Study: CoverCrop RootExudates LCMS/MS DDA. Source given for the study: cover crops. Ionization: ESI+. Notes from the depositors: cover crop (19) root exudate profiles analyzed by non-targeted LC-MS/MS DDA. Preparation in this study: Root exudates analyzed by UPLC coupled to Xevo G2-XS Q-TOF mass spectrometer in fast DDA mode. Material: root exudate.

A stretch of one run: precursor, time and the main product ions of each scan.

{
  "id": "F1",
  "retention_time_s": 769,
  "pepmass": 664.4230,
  "mz": [603.0862,399.1537,175.1225],
  "intensity": [0.93,1.00,0.98]
}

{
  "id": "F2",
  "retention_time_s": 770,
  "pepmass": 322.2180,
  "mz": [282.2365,277.1444,276.1366,252.1379,249.1092,240.1404,221.0823,214.1508,205.1188,198.0886,186.1312,171.1148,164.1012,146.9870,138.0617,121.1015,110.0614,75.0324],
  "intensity": [0.45,0.28,0.27,0.32,0.51,0.49,0.63,0.31,0.29,0.27,0.40,0.25,0.25,0.27,0.25,0.31,0.27,1.00]
}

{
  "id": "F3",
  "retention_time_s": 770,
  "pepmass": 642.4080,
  "mz": [627.7455,500.1421,497.2212,389.2199,324.2771,157.0512],
  "intensity": [0.81,0.86,1.00,0.84,0.84,0.86]
}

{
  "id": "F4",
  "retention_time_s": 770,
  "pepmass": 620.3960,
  "mz": [556.4255,544.6212,543.4385,514.7232,508.2717,496.3257,440.1863,422.2209,391.2767,348.2415,342.2626,307.2061,283.1004,255.9356,253.2537,189.0772,134.0946,102.0694],
  "intensity": [0.38,1.00,0.44,0.42,0.53,0.51,0.44,0.55,0.75,0.51,0.40,0.38,0.85,0.38,0.67,0.38,0.36,0.42]
}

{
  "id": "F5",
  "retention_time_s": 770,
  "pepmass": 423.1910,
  "mz": [338.1796,323.1861,256.1767,245.1483,213.1233,206.1979,197.1280,182.0973,163.1415,149.1317,144.9660],
  "intensity": [0.39,0.35,0.57,0.39,0.39,0.35,0.39,0.41,0.41,0.37,1.00]
}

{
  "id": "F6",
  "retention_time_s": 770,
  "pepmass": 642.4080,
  "mz": [630.0123,430.8066],
  "intensity": [0.90,1.00]
}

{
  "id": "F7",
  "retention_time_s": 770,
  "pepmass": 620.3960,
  "mz": [610.1713,585.4647,566.1783,517.1280,508.6650,445.2668,432.9624,395.1985,359.2820,324.9085,314.2545,278.2195,259.0950,252.2000,213.0927,187.9891,177.1181,115.0833],
  "intensity": [0.39,0.33,0.32,0.33,0.35,0.30,0.33,0.35,0.70,0.38,0.39,0.33,0.42,0.33,1.00,0.32,0.98,0.41]
}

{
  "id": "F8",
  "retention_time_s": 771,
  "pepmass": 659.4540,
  "mz": [645.4056,561.3321,545.3782,441.8526,428.9506,385.2965,353.2155,310.1976,297.0776,255.1608,221.1404,191.1369,177.1230,175.1340,159.0970,137.0984,133.0877,117.0882],
  "intensity": [0.58,0.49,0.53,0.53,1.00,0.44,1.00,0.67,0.58,0.49,0.53,0.49,0.53,0.51,0.62,0.76,0.47,0.62]
}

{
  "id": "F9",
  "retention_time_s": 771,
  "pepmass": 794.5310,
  "mz": [794.5386,772.5482,769.4865,749.2059,727.4687,684.3254,643.4031,626.4423,623.7937,605.4287,592.3990,520.2566,501.9873,476.3601,430.0977,287.0422,265.1947,131.0679],
  "intensity": [1.00,0.01,0.02,0.01,0.01,0.02,0.01,0.01,0.01,0.01,0.01,0.01,0.01,0.04,0.03,0.03,0.01,0.01]
}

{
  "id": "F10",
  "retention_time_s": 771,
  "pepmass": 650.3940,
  "mz": [632.5201,631.3459,630.5532,620.9156,554.3981,551.1707,477.4329,432.6938,424.2242,422.2859,419.2570,419.1495,411.2541,399.1360,322.3175,306.9095,277.1167,101.0654],
  "intensity": [0.88,0.86,0.45,0.71,1.00,0.53,0.45,0.47,0.57,0.67,0.43,0.43,0.63,0.43,0.43,0.61,0.88,0.76]
}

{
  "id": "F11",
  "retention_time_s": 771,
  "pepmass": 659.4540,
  "mz": [659.4602,642.4711,618.9860,613.4930,613.4288,586.2371,532.1844,491.2849,459.2712,430.2924,423.2149,374.8193,336.2004,222.1413,175.1389,118.0973,117.0928,95.0893],
  "intensity": [1.00,0.05,0.11,0.08,0.05,0.18,0.08,0.11,0.05,0.09,0.05,0.10,0.07,0.06,0.05,0.07,0.14,0.06]
}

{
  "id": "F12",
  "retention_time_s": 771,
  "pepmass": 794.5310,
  "mz": [794.5327,776.5852,772.5268,755.7586,712.9290,677.2930,651.4908,598.3824,523.2986,502.4123,483.3054,478.3056,329.0638,263.1508,176.1391,155.1033,131.0655,117.0910],
  "intensity": [1.00,0.02,0.03,0.04,0.03,0.03,0.02,0.02,0.02,0.02,0.02,0.02,0.03,0.03,0.02,0.02,0.02,0.02]
}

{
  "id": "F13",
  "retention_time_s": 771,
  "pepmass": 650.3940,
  "mz": [650.3993,622.3686,621.4172,582.8655,529.3224,522.7814,513.2244,475.8044,448.2689,434.4023,408.9373,391.3014,371.1541,320.2411,281.1009,221.0794,213.1092,99.1115],
  "intensity": [1.00,0.08,0.16,0.11,0.10,0.07,0.09,0.07,0.08,0.07,0.08,0.11,0.08,0.07,0.09,0.08,0.11,0.07]
}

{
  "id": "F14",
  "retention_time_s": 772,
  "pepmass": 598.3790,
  "mz": [373.2249,349.1950,191.1432],
  "intensity": [1.00,0.83,0.88]
}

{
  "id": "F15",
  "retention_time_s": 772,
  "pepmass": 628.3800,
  "mz": [628.3809,616.5370,609.1681,599.7869,599.4114,598.3960,568.3859,489.1007,446.2166,406.7766,392.0959,322.2358,306.1694,195.0619,175.1452,142.9483,138.0970,133.0853],
  "intensity": [1.00,0.10,0.10,0.10,0.58,0.24,0.10,0.10,0.14,0.10,0.10,0.10,0.10,0.10,0.63,0.09,0.11,0.20]
}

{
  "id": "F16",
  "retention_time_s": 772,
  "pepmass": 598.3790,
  "mz": [581.3964,492.2128,481.1942,235.2473],
  "intensity": [0.70,0.84,0.71,1.00]
}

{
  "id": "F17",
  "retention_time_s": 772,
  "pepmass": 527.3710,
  "mz": [527.3641,485.2977,482.3027,480.3263,467.3207,445.2453,403.3750,344.2682,330.0860,327.2148,305.1376,232.0874,214.8354,208.1745,200.1551,195.1315,148.1161,137.0331],
  "intensity": [0.63,0.61,0.87,1.00,0.63,0.44,0.47,0.58,0.53,0.71,0.45,0.48,0.45,0.68,0.53,0.42,0.76,0.61]
}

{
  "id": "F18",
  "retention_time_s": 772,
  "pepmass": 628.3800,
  "mz": [598.9026,598.3965,592.3498,588.3819,587.7157,587.3303,584.5779,561.3787,540.4732,397.1572,373.2318,366.0702,311.1983,265.1692,199.1294,182.1380,168.1012,133.0834],
  "intensity": [0.28,0.28,0.31,0.40,0.34,0.24,0.35,0.31,0.49,0.24,0.27,1.00,0.31,0.24,0.27,0.26,0.38,0.28]
}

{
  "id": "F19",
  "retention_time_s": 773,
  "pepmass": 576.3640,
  "mz": [535.2365,434.2904,358.2158,289.1688,229.2018,137.0514,121.1043,83.0894],
  "intensity": [0.78,0.75,1.00,0.78,0.73,0.75,0.75,1.00]
}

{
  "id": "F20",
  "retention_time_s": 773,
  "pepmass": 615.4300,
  "mz": [615.4307,560.4721,559.3878,530.2223,507.2945,501.8318,421.2220,298.2388,260.8497,240.0938,234.1085,222.1461,206.1634,191.1741,177.0334,155.1019,144.0769,133.0874],
  "intensity": [1.00,0.15,0.24,0.08,0.07,0.11,0.12,0.13,0.08,0.07,0.14,0.13,0.08,0.07,0.08,0.08,0.09,0.51]
}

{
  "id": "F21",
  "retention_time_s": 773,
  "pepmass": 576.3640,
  "mz": [519.2889,406.7508,378.2175,216.1746],
  "intensity": [1.00,0.78,0.91,0.84]
}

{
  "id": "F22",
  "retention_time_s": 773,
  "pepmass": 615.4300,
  "mz": [615.4305,582.3788,581.4329,554.3771,552.3164,550.7935,527.3983,494.2305,450.2723,431.2035,416.2673,408.1300,349.1702,333.1548,311.1774,290.1796,283.2017,133.0877],
  "intensity": [1.00,0.11,0.10,0.14,0.08,0.11,0.11,0.10,0.15,0.09,0.16,0.26,0.13,0.10,0.17,0.10,0.09,0.10]
}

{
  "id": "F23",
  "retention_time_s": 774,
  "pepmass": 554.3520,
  "mz": [538.2921,513.3145,495.1352,474.3240,473.3952,428.3493,401.1333,372.2358,369.1461,366.3881,309.6761,306.2273,299.3120,284.2966,241.1662,211.1797,133.0895,111.0813],
  "intensity": [0.47,0.37,0.37,0.37,0.80,0.36,0.36,0.47,0.41,1.00,0.44,0.41,0.44,0.37,0.59,0.88,0.56,0.44]
}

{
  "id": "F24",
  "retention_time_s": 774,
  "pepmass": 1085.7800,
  "mz": [1075.2400,987.7338,917.5290,829.4776,782.9893,782.5828,723.3222,717.4634,704.4589,657.5928,607.8646],
  "intensity": [0.41,0.61,0.41,0.69,0.47,0.39,0.59,1.00,0.80,0.41,0.43]
}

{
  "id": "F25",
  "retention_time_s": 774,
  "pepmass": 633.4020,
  "mz": [603.4556,593.3220,589.3905,587.3965,577.3702,520.0722,502.2686,459.2084,389.2704,367.2894,340.2554,339.9425,333.1660,313.2018,312.0747,311.2196,189.0806,141.0672],
  "intensity": [0.26,0.25,0.19,0.21,0.18,0.18,0.25,1.00,0.18,0.32,0.23,0.25,0.23,0.32,0.17,0.17,0.37,0.31]
}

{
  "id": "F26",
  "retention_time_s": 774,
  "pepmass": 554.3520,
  "mz": [523.0929,492.0846,478.7172,395.4050,376.9890,316.9860,203.1102,176.1385],
  "intensity": [0.56,1.00,0.49,0.58,0.42,0.42,0.42,0.49]
}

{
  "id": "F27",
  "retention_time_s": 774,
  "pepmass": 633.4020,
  "mz": [619.0684,607.3619,590.9050,570.1537,509.5745,508.9699,490.2088,461.3728,457.4052,456.5292,433.2321,377.1837,285.1885,209.1207,193.0022,169.1313,161.1178,146.0181],
  "intensity": [0.52,0.25,0.31,1.00,0.30,0.26,0.33,0.36,0.25,0.25,0.34,0.35,0.40,0.29,0.52,0.29,0.30,0.36]
}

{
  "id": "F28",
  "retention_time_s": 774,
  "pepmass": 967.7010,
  "mz": [967.6948,942.6693,923.6171,907.5714,897.9034,885.9698,855.9285,854.4323,815.3488,781.6647,757.2777,755.4924,729.4235,694.2195,631.9280,586.4233,399.1171,215.1471],
  "intensity": [1.00,0.05,0.02,0.02,0.02,0.02,0.02,0.02,0.02,0.02,0.02,0.02,0.02,0.02,0.02,0.02,0.02,0.02]
}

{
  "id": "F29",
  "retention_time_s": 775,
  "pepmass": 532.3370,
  "mz": [515.3779,515.3600,515.2760,505.8492,490.6732,487.1483,478.5440,420.3130,404.2714,402.3132,342.3039,333.2332,245.0452,220.8325,213.2057,163.0759,111.0792,102.0722],
  "intensity": [0.64,0.67,0.64,0.94,0.67,0.82,0.91,1.00,0.61,0.97,0.82,0.88,0.64,0.73,0.91,0.61,0.61,0.64]
}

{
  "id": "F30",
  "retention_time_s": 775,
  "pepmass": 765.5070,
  "mz": [765.5133,756.5025,743.4680,737.8022,720.5099,695.3863,636.6513,632.1915,624.3593,615.0381,605.0876,589.5499,575.3616,508.8516,494.3222,396.3750,302.2376,108.0894],
  "intensity": [1.00,0.04,0.04,0.02,0.02,0.03,0.02,0.04,0.07,0.04,0.03,0.02,0.07,0.03,0.02,0.02,0.02,0.04]
}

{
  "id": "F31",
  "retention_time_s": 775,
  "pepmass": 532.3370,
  "mz": [523.4657,522.7206,522.2811,501.2663,487.1497,461.2766,396.0755,362.3172,316.8859,300.1685,263.0268,252.1303,251.1779,219.1377,201.0854,168.0394,158.9672,83.0916],
  "intensity": [0.85,0.51,0.47,0.43,0.42,0.40,0.72,0.47,0.42,1.00,0.49,0.42,0.79,0.42,0.47,0.68,0.89,0.53]
}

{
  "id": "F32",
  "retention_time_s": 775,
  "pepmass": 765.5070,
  "mz": [765.5108,742.8766,737.8154,702.4113,689.3774,684.9824,617.2228,604.4493,557.4880,533.1251,432.1152,423.2311,388.0792,387.9677,374.2351,357.2004,281.0531,252.1947],
  "intensity": [1.00,0.03,0.03,0.02,0.03,0.03,0.03,0.04,0.03,0.02,0.03,0.03,0.03,0.03,0.03,0.03,0.02,0.02]
}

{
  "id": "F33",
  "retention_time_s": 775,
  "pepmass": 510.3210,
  "mz": [502.3561,448.3127,407.1542,366.0912,364.1765,357.0919,335.0616,256.2685,255.1054,248.0891,233.0368,181.0840,171.1042,149.0293,125.0988,113.0685,109.9319,74.0599],
  "intensity": [0.46,0.36,0.46,0.72,0.41,0.43,0.51,0.38,0.72,0.46,0.43,0.56,1.00,0.39,0.61,0.49,0.44,0.54]
}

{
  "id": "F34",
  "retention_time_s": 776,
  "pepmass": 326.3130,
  "mz": [286.1086,285.0925,256.2650,254.1142,252.1299,245.1432,215.1720,209.0778,205.0779,200.2026,155.0898,121.0193,117.0704,116.1079,102.0973,97.0759,97.0693,74.0651],
  "intensity": [0.61,0.52,0.42,0.33,1.00,0.52,0.41,0.36,0.42,0.38,0.33,0.70,0.55,0.38,0.42,0.49,0.94,0.97]
}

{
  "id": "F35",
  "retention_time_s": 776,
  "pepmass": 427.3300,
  "mz": [410.3550,409.3514,409.3356,397.2149,391.3359,339.1579,245.1620,231.1268,225.1615,217.2046,179.0992,159.1167,139.1514,135.1158,119.0892,107.0934,84.0918,81.0725],
  "intensity": [0.37,1.00,0.21,0.16,0.18,0.14,0.24,0.16,0.24,0.16,0.14,0.29,0.14,0.21,0.24,0.14,0.15,0.24]
}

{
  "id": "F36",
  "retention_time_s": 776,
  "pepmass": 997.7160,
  "mz": [997.7060,966.5634,960.7410,892.3963,849.4925,842.9778,608.6180,175.1367],
  "intensity": [1.00,0.01,0.01,0.01,0.01,0.01,0.01,0.01]
}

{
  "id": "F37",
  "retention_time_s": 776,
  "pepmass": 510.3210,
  "mz": [478.3648,470.3587,466.2437,441.2068,439.1842,428.2145,351.8286,317.2209,283.1785,258.2703,237.2209,198.9973,193.1012,192.0363,171.0925,137.1361,107.9703,107.0879],
  "intensity": [0.49,0.59,0.57,0.61,0.47,0.43,0.45,0.53,1.00,0.45,0.49,0.45,0.49,0.88,0.51,0.53,0.51,0.45]
}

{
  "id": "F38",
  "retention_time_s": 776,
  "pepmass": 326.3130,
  "mz": [285.1014,245.2092,242.1910,241.0945,227.1233,155.0852,149.1402,147.1120,145.1032,142.0491,137.0664,116.1026,102.0905,91.0504,88.0782,79.0566,74.0577,71.0505],
  "intensity": [1.00,0.44,0.44,0.44,0.61,0.44,0.51,0.67,0.46,0.74,0.58,0.44,0.65,0.37,0.53,0.47,0.42,0.72]
}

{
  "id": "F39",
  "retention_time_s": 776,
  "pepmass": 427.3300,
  "mz": [409.3473,392.3600,391.3455,343.2624,269.1898,189.1419,180.1451,175.1104,171.1148,159.1188,149.1355,147.1149,145.1009,97.1041,93.0715,83.0865,81.0793,69.0720],
  "intensity": [0.92,0.47,0.24,0.35,0.17,0.34,0.19,0.17,0.19,0.22,0.22,0.15,0.17,0.25,0.15,1.00,0.24,0.21]
}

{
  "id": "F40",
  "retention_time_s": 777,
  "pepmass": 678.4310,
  "mz": [678.4398,671.4572,660.8185,660.5320,643.3689,617.5001,611.2891,534.3356,450.2950,423.4443,362.3294,253.2934,231.1652,199.1413,175.1333,137.1066,115.0817,115.0756],
  "intensity": [1.00,0.03,0.04,0.05,0.03,0.03,0.03,0.03,0.03,0.03,0.03,0.04,0.10,0.04,0.03,0.05,0.04,0.04]
}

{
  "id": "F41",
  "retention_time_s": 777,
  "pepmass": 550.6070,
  "mz": [532.4150,515.4091,510.3371,491.1418,392.2621,375.0048,351.2521,342.0074,327.2171,298.1480,249.0239,214.1145,191.1416,185.0889,185.0742,178.0943,169.0842,87.0464],
  "intensity": [0.82,0.43,0.43,0.49,0.49,0.43,0.69,0.49,0.71,0.45,0.45,1.00,0.41,0.51,0.45,0.57,0.41,0.53]
}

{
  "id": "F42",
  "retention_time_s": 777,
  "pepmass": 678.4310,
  "mz": [666.7244,633.3605,622.3954,604.3938,579.2573,569.2984,522.9629,496.3544,381.1722,369.1755,311.3264,271.1666,215.1694,177.0957,173.1221,137.1345,95.0816,87.0458],
  "intensity": [0.31,1.00,0.49,0.35,0.61,0.36,0.31,0.26,0.29,0.27,0.32,0.40,0.32,0.31,0.26,0.23,0.26,0.30]
}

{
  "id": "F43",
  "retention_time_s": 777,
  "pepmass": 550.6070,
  "mz": [510.3385,497.3589,496.2530,480.3860,463.3360,454.3176,436.0854,423.2198,395.2284,383.1178,298.2814,280.2687,274.1910,266.1402,262.1030,260.0547,223.1520,135.0473],
  "intensity": [0.50,0.40,0.79,0.40,0.42,0.38,0.46,0.38,0.38,0.83,0.52,0.56,0.50,1.00,0.38,0.50,0.52,0.50]
}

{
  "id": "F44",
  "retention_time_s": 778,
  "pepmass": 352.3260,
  "mz": [295.1624,282.0452,279.0979,278.1488,271.2925,271.2801,270.2831,268.9906,262.1656,213.1422,195.1743,163.0451,155.0518,141.1487,137.0610,123.1125,111.0844,95.0920],
  "intensity": [0.03,0.02,0.02,0.03,0.06,0.05,1.00,0.02,0.02,0.02,0.02,0.04,0.02,0.02,0.03,0.03,0.02,0.04]
}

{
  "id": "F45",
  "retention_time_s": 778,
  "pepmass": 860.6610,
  "mz": [860.6544,843.6467,843.5848,773.2668,759.9826,744.1014,740.3668,709.3376,658.3304,591.3513,561.2620,425.2739,386.3665,341.3477,265.1659,254.2968,167.1831,97.1057],
  "intensity": [1.00,0.94,0.46,0.26,0.24,0.21,0.19,0.40,0.20,0.25,0.49,0.19,0.18,0.46,0.22,0.19,0.17,0.22]
}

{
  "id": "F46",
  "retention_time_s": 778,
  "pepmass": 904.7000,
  "mz": [904.6930,887.6849,819.5129,735.4326,676.4034,562.4714,560.2897,526.7833,517.9290,442.2657,441.2872,385.3748,361.0919,355.0846,317.1133,297.3119,221.1410,131.0760],
  "intensity": [1.00,0.20,0.06,0.07,0.06,0.05,0.05,0.05,0.06,0.06,0.13,0.06,0.06,0.07,0.14,0.05,0.10,0.09]
}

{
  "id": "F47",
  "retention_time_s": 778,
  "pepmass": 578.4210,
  "mz": [560.4337,538.4064,533.2275,531.4106,496.2596,483.9519,460.9338,414.3012,356.0848,343.3104,343.1662,323.2621,321.1982,251.1385,231.0783,227.1105],
  "intensity": [0.46,0.44,0.49,0.85,0.51,0.44,0.51,0.49,0.46,0.44,0.46,0.49,0.46,0.93,1.00,0.54]
}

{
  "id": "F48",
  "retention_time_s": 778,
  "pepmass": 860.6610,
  "mz": [846.5435,844.6406,843.6566,820.3691,787.5587,714.4074,620.0435,575.3884,490.2175,441.2776,385.3713,265.1698,177.1078,161.1165,133.0907,133.0806,117.0876,89.0616],
  "intensity": [0.22,0.86,1.00,0.28,0.63,0.23,0.28,0.20,0.22,0.22,0.70,0.37,0.60,0.19,0.28,0.22,0.28,0.19]
}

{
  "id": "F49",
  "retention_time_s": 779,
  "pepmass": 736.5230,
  "mz": [736.5159,720.2556,696.3544,686.4326,669.2564,652.2126,643.2230,620.5119,602.3577,581.2426,570.4422,498.1613,423.2212,401.7274,336.2391,331.2045,295.2589,286.1548],
  "intensity": [1.00,0.08,0.06,0.06,0.04,0.04,0.04,0.04,0.04,0.04,0.04,0.06,0.04,0.04,0.04,0.04,0.05,0.04]
}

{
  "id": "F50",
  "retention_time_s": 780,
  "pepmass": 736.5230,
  "mz": [736.5281,707.3074,701.5099,675.4655,672.6178,652.5477,652.4590,570.9968,534.2918,521.2868,488.3714,424.2234,388.1354,364.7324,321.1458,314.2892,291.2666,245.0395],
  "intensity": [1.00,0.09,0.14,0.07,0.06,0.07,0.06,0.07,0.07,0.11,0.17,0.09,0.06,0.07,0.07,0.07,0.06,0.06]
}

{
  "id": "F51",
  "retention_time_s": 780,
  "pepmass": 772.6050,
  "mz": [772.5998,756.6327,756.5991,755.5964,711.5679,459.2912,385.3713,342.3417,341.3443,265.1694,221.1424,177.1127,134.0964,133.0984,133.0880,117.0958,89.0612,87.0406],
  "intensity": [0.74,0.10,0.24,1.00,0.07,0.08,0.14,0.07,0.29,0.11,0.07,0.41,0.07,0.09,0.30,0.10,0.31,0.07]
}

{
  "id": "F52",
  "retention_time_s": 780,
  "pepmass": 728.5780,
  "mz": [712.5599,711.5898,711.5555,678.9284,459.2622,398.2377,341.3386,309.1949,265.1643,253.3129,221.1350,177.1202,177.1092,161.1101,133.0867,114.1457,97.1055,89.0580],
  "intensity": [0.11,0.36,0.40,0.11,0.18,0.09,0.14,0.10,0.34,0.17,0.16,0.27,0.42,0.15,1.00,0.09,0.11,0.14]
}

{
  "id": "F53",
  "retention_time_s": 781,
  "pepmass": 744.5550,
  "mz": [744.5546,727.5338,726.5657,716.4523,669.9156,569.5338,568.5325,551.5323,551.4998,550.5289,550.5063,489.2522,469.9460,456.4214,244.2196,243.0979,234.9861,147.0541],
  "intensity": [0.09,0.07,0.06,0.08,0.14,0.12,0.46,0.24,0.06,1.00,0.38,0.05,0.06,0.04,0.09,0.07,0.06,0.04]
}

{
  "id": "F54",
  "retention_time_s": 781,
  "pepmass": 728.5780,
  "mz": [728.5790,712.5646,711.5687,654.1940,459.2914,385.3632,342.3564,341.3448,309.1867,297.3071,267.1797,221.1443,221.1346,177.1176,177.1091,161.1195,133.0865,89.0611],
  "intensity": [1.00,0.44,0.81,0.20,0.35,0.31,0.14,0.29,0.15,0.10,0.10,0.20,0.15,0.65,0.44,0.24,0.91,0.49]
}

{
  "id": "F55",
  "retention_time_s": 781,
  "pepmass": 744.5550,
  "mz": [744.5522,659.4011,578.6688,573.5016,573.3286,569.5323,568.5526,568.5314,551.5107,550.5237,447.2295,417.2195,401.8355,325.3362,300.1870,286.2543,281.0556,207.0672],
  "intensity": [0.30,0.05,0.06,0.08,0.16,0.05,0.22,0.68,0.27,1.00,0.05,0.06,0.05,0.05,0.06,0.06,0.09,0.05]
}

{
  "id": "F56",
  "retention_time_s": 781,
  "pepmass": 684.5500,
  "mz": [668.5396,667.5463,491.4431,447.4025,415.2645,341.3571,341.3378,265.1687,221.1510,221.1362,177.1197,177.1114,169.2015,133.0879,131.0646,125.1352,117.0957,89.0587],
  "intensity": [0.16,0.55,0.11,0.08,0.17,0.12,0.12,0.18,0.10,0.25,0.31,0.41,0.09,1.00,0.07,0.07,0.22,0.26]
}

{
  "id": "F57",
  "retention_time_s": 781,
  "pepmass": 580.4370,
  "mz": [563.4598,562.4484,554.3334,553.3168,541.4323,538.3340,534.3634,521.2938,497.9690,411.9743,371.2504,279.2327,233.0387,219.1775,214.1347,204.0956,177.0956,175.1339],
  "intensity": [0.45,0.71,0.39,0.86,0.39,0.47,0.55,0.37,0.39,0.41,1.00,0.41,0.39,0.39,0.35,0.35,0.39,0.35]
}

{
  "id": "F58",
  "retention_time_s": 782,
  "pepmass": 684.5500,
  "mz": [668.5463,667.5408,415.2518,386.3700,385.3691,341.3460,265.1600,254.2998,221.1390,177.1115,175.8198,134.0914,133.0877,117.0944,111.1145,97.1007,89.0660,89.0277],
  "intensity": [0.29,0.71,0.24,0.07,0.21,0.41,0.14,0.12,0.26,0.36,0.07,0.09,1.00,0.19,0.09,0.10,0.24,0.07]
}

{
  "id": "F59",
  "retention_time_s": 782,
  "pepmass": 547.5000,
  "mz": [531.4930,530.4971,512.5035,512.4878,488.4744,467.3691,443.3439,422.3552,348.1526,333.3209,331.7907,243.0937,227.2100,211.1948,211.1833,210.1860,198.9612,154.1274],
  "intensity": [0.04,0.07,0.06,0.03,0.03,0.02,0.02,0.03,0.03,0.04,0.02,0.02,0.19,0.03,0.05,1.00,0.06,0.02]
}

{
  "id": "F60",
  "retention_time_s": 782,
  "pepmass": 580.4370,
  "mz": [563.4427,563.3792,562.3113,557.0533,554.3148,480.3661,457.2232,424.3336,423.2634,385.0928,305.0378,241.0806,235.1615,233.1652,213.1703,184.1398,145.1203,89.0613],
  "intensity": [0.49,0.39,0.39,0.63,0.42,0.44,0.40,0.53,0.42,0.37,0.39,0.58,0.82,0.37,0.42,1.00,0.44,0.56]
}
